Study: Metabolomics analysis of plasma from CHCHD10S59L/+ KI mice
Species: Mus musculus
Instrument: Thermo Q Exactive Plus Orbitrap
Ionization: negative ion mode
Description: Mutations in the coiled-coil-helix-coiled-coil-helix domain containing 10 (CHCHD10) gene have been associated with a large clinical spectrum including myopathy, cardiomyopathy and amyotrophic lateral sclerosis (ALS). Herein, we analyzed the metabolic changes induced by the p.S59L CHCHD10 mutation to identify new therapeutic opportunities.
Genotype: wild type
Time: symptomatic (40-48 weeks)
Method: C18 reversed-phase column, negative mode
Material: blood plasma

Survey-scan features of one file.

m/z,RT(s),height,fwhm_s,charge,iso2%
401.933,57,2.2e5,2,-,-
235.832,57,2.2e5,1,-,-
463.933,57,1.9e5,1,-,-
297.047,57,1.5e5,2,-,-
291.038,57,1.5e5,5,-,-
374.972,57,1.4e5,4,-,-
70.070,57,1.4e5,1,-,-
314.993,57,8.7e5,3,1,-
453.125,57,8.4e5,2,-,-
431.142,57,8.4e5,2,1,-
469.099,57,5.3e5,1,-,-
308.099,57,4.6e5,3,-,-
339.933,57,4.4e5,6,-,-
341.930,57,2.6e5,6,-,-
439.907,57,2.0e5,2,-,-
206.870,57,2.0e5,3,-,-
339.001,57,1.7e5,2,-,-
424.966,57,1.7e5,2,-,-
306.964,57,1.5e5,5,-,-
324.967,57,1.4e5,2,-,-
261.027,58,4.3e5,5,-,-
335.982,58,3.0e5,6,-,-
219.014,58,3.0e5,3,-,-
273.026,58,2.8e5,4,-,-
255.816,58,2.4e5,3,-,-
143.082,58,2.3e5,2,-,-
289.000,58,2.2e5,5,-,-
291.956,58,2.2e5,5,-,-
332.956,58,1.6e5,6,-,-
169.061,58,1.3e5,4,-,-
375.910,58,7.2e5,4,-,-
168.990,58,6.9e5,4,-,-
377.906,58,6.4e5,5,-,-
385.137,58,6.3e5,6,1,-
295.006,58,5.7e5,5,-,-
127.003,58,3.2e5,2,-,-
176.019,58,3.2e5,2,-,-
221.030,58,2.8e5,3,-,-
497.080,58,1.9e5,2,-,-
319.971,58,1.9e5,4,-,-
251.044,58,1.8e5,5,-,-
740.273,58,1.5e5,1,-,-
96.921,58,4.3e5,8,-,-
379.904,58,2.4e5,4,-,-
175.839,58,2.4e5,8,-,-
175.072,58,1.8e5,5,-,-
199.019,58,1.8e5,8,-,-
358.948,58,1.8e5,2,-,-
363.909,58,1.5e5,2,-,-
373.066,58,1.4e5,2,-,-
158.846,58,3.3e5,8,-,-
268.917,58,2.8e5,2,-,-
127.869,58,2.5e5,3,-,-
310.982,58,2.2e5,3,-,-
446.674,58,1.9e5,4,-,-
167.836,58,1.4e5,3,-,-
122.975,59,6.6e5,2,-,-
154.868,59,4.8e5,10,-,-
197.022,59,4.5e5,9,-,-
156.865,59,3.5e5,6,-,-
328.938,59,2.0e5,2,-,-
169.833,59,1.9e5,6,-,-
112.895,59,1.7e5,8,-,-
102.018,59,6.6e5,5,-,-
202.802,59,3.6e5,5,-,-
159.844,59,1.9e5,8,-,-
180.842,59,3.1e5,3,-,-
178.843,59,3.0e5,2,-,-
80.974,59,2.6e5,5,-,-
82.971,59,2.0e5,5,-,-
342.941,59,1.8e5,5,-,-
244.756,60,1.6e5,6,-,-
118.898,60,2.6e5,9,-,-
110.984,60,2.3e5,7,-,-
344.937,60,1.6e5,5,-,-
211.805,60,5.3e5,6,1,31
173.842,60,2.8e5,6,-,-
208.837,60,1.6e5,6,-,-
249.789,60,1.6e5,5,-,-
207.811,61,8.7e5,5,-,-
176.836,61,5.8e5,8,-,-
119.034,61,5.3e5,8,-,-
152.871,61,2.6e5,7,-,-
162.834,61,1.8e5,7,-,-
256.895,61,1.5e5,7,-,-
210.808,61,2.1e5,6,-,-
160.837,61,1.8e5,7,-,-
286.971,61,2.0e5,8,-,-
285.708,62,5.2e5,4,-,-
276.914,62,1.6e5,4,-,-
287.706,62,5.3e5,4,-,-
203.844,62,3.1e5,8,-,-
237.765,62,2.9e5,5,-,-
115.003,62,2.6e5,5,-,-
283.711,62,1.9e5,5,-,-
197.881,62,1.8e5,6,-,-
289.703,62,1.7e5,4,-,-
211.831,63,2.0e5,7,-,-
247.750,63,2.0e5,5,-,-
163.839,63,1.7e5,6,-,-
245.053,63,1.5e5,2,-,-
177.859,63,1.5e5,4,-,-
190.972,63,1.5e5,5,-,-
71.012,63,1.3e5,4,-,-
211.001,63,3.2e5,5,-,-
251.787,63,2.0e5,6,-,-
124.890,63,4.3e5,5,-,-
166.835,63,6.5e5,4,1,45
187.873,63,5.3e5,4,-,-
301.728,63,3.4e5,4,-,-
156.895,63,3.2e5,7,-,-
343.681,63,1.9e5,4,-,-
385.938,63,1.3e5,2,-,-
197.735,63,1.3e5,6,-,-
315.084,63,1.2e5,4,-,-
154.898,64,4.2e5,8,-,-
161.842,64,2.9e5,8,-,-
181.838,64,2.5e5,6,-,-
144.869,64,2.2e5,5,-,-
146.866,64,2.1e5,8,-,-
300.049,64,1.9e5,4,-,-
234.820,64,1.6e5,3,-,-
284.059,64,1.4e5,3,-,-
173.056,64,7.3e5,4,1,-
298.734,64,4.1e5,4,-,-
341.684,64,4.1e5,3,-,-
257.879,64,2.8e5,4,-,-
539.139,64,2.6e5,3,1,32
221.902,64,2.2e5,5,-,-
300.731,64,2.1e5,3,-,-
558.065,64,1.7e5,5,-,-
381.032,64,1.6e5,3,-,-
302.711,64,1.5e5,4,-,-
180.859,64,1.5e5,6,-,-
128.034,64,1.5e5,6,-,-
177.844,64,7.0e5,8,-,-
179.841,64,7.0e5,7,-,-
219.862,64,3.1e5,3,-,-
275.018,64,2.9e5,6,-,-
359.050,64,2.8e5,4,-,-
146.081,64,2.6e5,3,-,-
312.739,64,2.2e5,2,-,-
259.876,64,1.9e5,4,-,-
434.580,64,1.7e5,2,-,-
407.920,64,1.7e5,2,-,-
316.733,64,1.4e5,2,-,-
120.898,64,1.4e5,2,-,-
134.017,64,1.3e5,5,-,-
347.966,64,1.3e5,4,-,-
159.859,65,8.3e5,6,-,-
125.872,65,7.4e5,6,-,-
299.029,65,5.0e5,4,-,-
127.869,65,4.7e5,5,-,-
225.897,65,4.7e5,3,-,-
165.843,65,3.4e5,7,-,-
207.029,65,3.3e5,2,-,-
187.108,65,2.7e5,2,-,-
245.043,65,2.7e5,5,-,-
314.736,65,2.6e5,3,-,-
411.962,65,2.5e5,3,-,-
421.915,65,2.3e5,3,-,-
701.193,65,2.3e5,5,1,-
272.089,65,2.2e5,3,-,-
141.066,65,2.0e5,6,-,-
339.686,65,1.9e5,3,-,-
316.708,65,1.8e5,6,-,-
309.851,65,1.8e5,4,-,-
315.885,65,1.7e5,3,-,-
213.873,65,1.7e5,2,-,-
251.822,65,1.6e5,2,-,-
305.919,65,1.6e5,3,-,-
126.030,65,1.5e5,4,-,-
314.711,65,1.4e5,6,-,-
277.771,65,1.4e5,2,-,-
243.062,65,1.4e5,4,-,-
306.704,65,1.3e5,2,-,-
324.765,65,1.3e5,3,-,-
114.933,65,6.6e5,4,-,-
273.874,65,6.1e5,3,-,-
151.017,65,4.1e5,3,-,-
189.870,65,3.4e5,4,-,-
316.993,65,3.3e5,3,-,-
296.737,65,2.8e5,3,-,-
359.990,65,2.7e5,3,-,-
293.742,65,2.3e5,3,-,-
304.707,65,2.3e5,3,-,-
275.871,65,1.9e5,3,-,-
141.867,65,1.9e5,5,-,-
227.894,65,1.8e5,2,-,-
279.908,65,1.7e5,3,-,-
231.863,65,1.5e5,2,-,-
318.705,65,1.5e5,3,-,-
432.583,65,1.5e5,2,-,-
318.988,65,1.4e5,3,-,-
322.768,65,1.4e5,2,-,-
127.872,65,1.4e5,2,-,-
172.072,65,1.3e5,3,-,-
174.886,65,1.2e5,5,-,-
241.793,65,4.9e5,3,-,-
213.017,65,4.8e5,4,-,-
